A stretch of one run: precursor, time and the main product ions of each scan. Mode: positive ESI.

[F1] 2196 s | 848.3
848.3; 94 | 830.4; 2 | 763.2; 3 | 695.2; 44 | 694.3; 100 | 597.0; 2 | 579.0; 2 | 491.0; 2.

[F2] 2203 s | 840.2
840.4; 13 | 822.1; 28 | 805.9; 6 | 782.4; 44 | 781.4; 100 | 642.5; 5 | 571.2; 21 | 482.2; 16 | 443.9; 8 | 396.9; 8.

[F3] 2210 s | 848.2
848.3; 100 | 830.5; 3 | 751.3; 4 | 733.3; 2 | 695.2; 35 | 694.2; 91 | 597.2; 6 | 578.9; 2.

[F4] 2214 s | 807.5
807.3; 100 | 496.2; 2 | 495.2; 13.

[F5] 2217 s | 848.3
848.3; 100 | 830.5; 3 | 763.4; 2 | 709.1; 2 | 695.2; 43 | 694.2; 95 | 693.5; 2 | 597.1; 2 | 579.0; 6.

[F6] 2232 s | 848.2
848.2; 84 | 752.1; 3 | 733.1; 3 | 695.2; 35 | 694.2; 100 | 598.3; 2 | 597.1; 6 | 579.1; 4 | 551.0; 2 | 336.1; 3.

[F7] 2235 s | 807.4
807.3; 100 | 791.7; 1 | 747.4; 2 | 650.1; 1 | 608.2; 3 | 552.9; 2 | 496.1; 1 | 495.2; 12.

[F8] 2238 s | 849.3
849.3; 100 | 831.4; 3 | 735.2; 3 | 734.5; 5 | 696.2; 15 | 695.2; 85 | 694.1; 23 | 606.5; 3 | 597.9; 4 | 552.4; 4.

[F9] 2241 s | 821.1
821.4; 37 | 763.3; 100 | 762.5; 4 | 733.1; 4 | 668.0; 4 | 667.1; 14 | 658.7; 5.

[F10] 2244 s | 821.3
784.9; 7 | 765.3; 6 | 763.5; 100 | 762.8; 9 | 668.1; 15 | 579.2; 2 | 509.2; 4.

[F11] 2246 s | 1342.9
1342.9; 100 | 1324.8; 19 | 1296.8; 16 | 1284.7; 8 | 1284.0; 48 | 1162.9; 51 | 1104.7; 38 | 924.2; 23 | 553.0; 22.

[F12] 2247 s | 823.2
823.5; 100 | 765.3; 40 | 764.4; 69 | 763.7; 30 | 763.1; 19 | 759.2; 20 | 669.2; 70 | 610.0; 27 | 578.4; 20 | 327.3; 31.

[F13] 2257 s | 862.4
862.2; 100 | 748.2; 2 | 747.2; 6 | 709.2; 16 | 708.2; 32 | 594.1; 10 | 593.1; 41 | 537.7; 1 | 504.1; 3 | 445.0; 1.

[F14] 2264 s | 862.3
862.3; 100 | 748.3; 1 | 747.2; 6 | 709.2; 18 | 708.2; 36 | 611.1; 2 | 594.1; 19 | 593.0; 29 | 537.1; 3 | 466.1; 2.

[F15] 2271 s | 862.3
862.3; 100 | 747.2; 7 | 709.2; 10 | 708.2; 30 | 599.2; 1 | 594.1; 14 | 593.1; 35 | 571.0; 1 | 536.9; 1 | 504.0; 1.

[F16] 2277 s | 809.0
809.4; 11 | 751.3; 100 | 745.7; 4 | 693.3; 8 | 611.3; 2 | 610.0; 18 | 580.0; 3 | 510.3; 3 | 319.2; 2.

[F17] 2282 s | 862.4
862.3; 100 | 824.5; 2 | 748.2; 4 | 747.2; 5 | 709.2; 14 | 708.1; 26 | 594.2; 20 | 593.1; 27 | 537.2; 2 | 465.7; 2.

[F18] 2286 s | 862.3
862.3; 100 | 748.4; 3 | 747.1; 4 | 709.2; 17 | 708.2; 30 | 594.1; 14 | 593.1; 35 | 537.1; 1 | 504.3; 1 | 445.0; 1.

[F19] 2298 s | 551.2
534.4; 61 | 533.1; 93 | 467.2; 90 | 451.2; 100 | 327.1; 83 | 319.0; 54 | 281.0; 71 | 273.8; 78 | 264.9; 53 | 237.1; 58.

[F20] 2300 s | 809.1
809.0; 32 | 791.4; 7 | 761.7; 13 | 751.4; 100 | 631.0; 3 | 610.0; 21 | 581.8; 4 | 579.5; 8 | 495.6; 4 | 467.9; 4.

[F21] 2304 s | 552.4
541.0; 7 | 460.1; 100 | 414.9; 8 | 400.8; 7 | 351.1; 7 | 341.2; 6 | 320.5; 6 | 299.3; 13 | 282.6; 6 | 243.0; 7.

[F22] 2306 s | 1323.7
1323.8; 100 | 1304.9; 5 | 1296.1; 23 | 1160.9; 17 | 1045.5; 25 | 1044.1; 22.

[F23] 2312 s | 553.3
461.0; 100 | 460.1; 25 | 416.4; 22 | 363.7; 16 | 326.3; 31 | 264.2; 22 | 261.2; 12 | 235.0; 13 | 199.1; 16 | 181.1; 13.

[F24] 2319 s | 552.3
472.2; 15 | 460.0; 100 | 413.1; 8 | 399.1; 20 | 320.9; 12 | 305.2; 8 | 278.8; 27 | 269.1; 17 | 187.0; 10 | 176.9; 12.

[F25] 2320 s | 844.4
844.4; 77 | 826.7; 5 | 800.4; 7 | 747.0; 11 | 730.2; 62 | 729.1; 100 | 635.3; 6 | 620.1; 5 | 587.1; 6 | 548.4; 8.

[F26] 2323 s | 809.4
809.3; 20 | 773.2; 12 | 751.3; 100 | 731.4; 13 | 693.4; 7 | 667.3; 7 | 609.9; 18 | 496.0; 8 | 495.3; 5 | 321.9; 5.

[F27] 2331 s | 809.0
809.3; 54 | 791.5; 20 | 751.3; 100 | 694.2; 9 | 693.5; 32 | 615.4; 12 | 611.4; 13 | 610.2; 30 | 581.0; 8 | 495.1; 14.

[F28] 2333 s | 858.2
858.1; 85 | 821.2; 14 | 812.2; 65 | 799.5; 24 | 771.1; 9 | 751.3; 100 | 744.0; 25 | 739.1; 43.

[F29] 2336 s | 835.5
835.2; 100 | 818.4; 13 | 747.2; 27 | 682.0; 72 | 624.9; 4 | 619.2; 13 | 593.1; 45 | 570.8; 4 | 537.2; 12 | 536.5; 12.

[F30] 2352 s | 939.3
939.4; 100 | 937.8; 4 | 924.0; 6 | 922.3; 4 | 816.2; 3 | 780.5; 3 | 657.1; 3 | 569.2; 5 | 556.5; 3 | 550.1; 7.

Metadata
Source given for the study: six distinct collections of cyanobacteria
Acquired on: LCQ Classic
Preparation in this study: Cyanobacterial extracts fractionated into nine fractions by polarity; LC-MS/MS on an LCQ Classic.
Data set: Molecular networking as a dereplication strategy-Figure 3
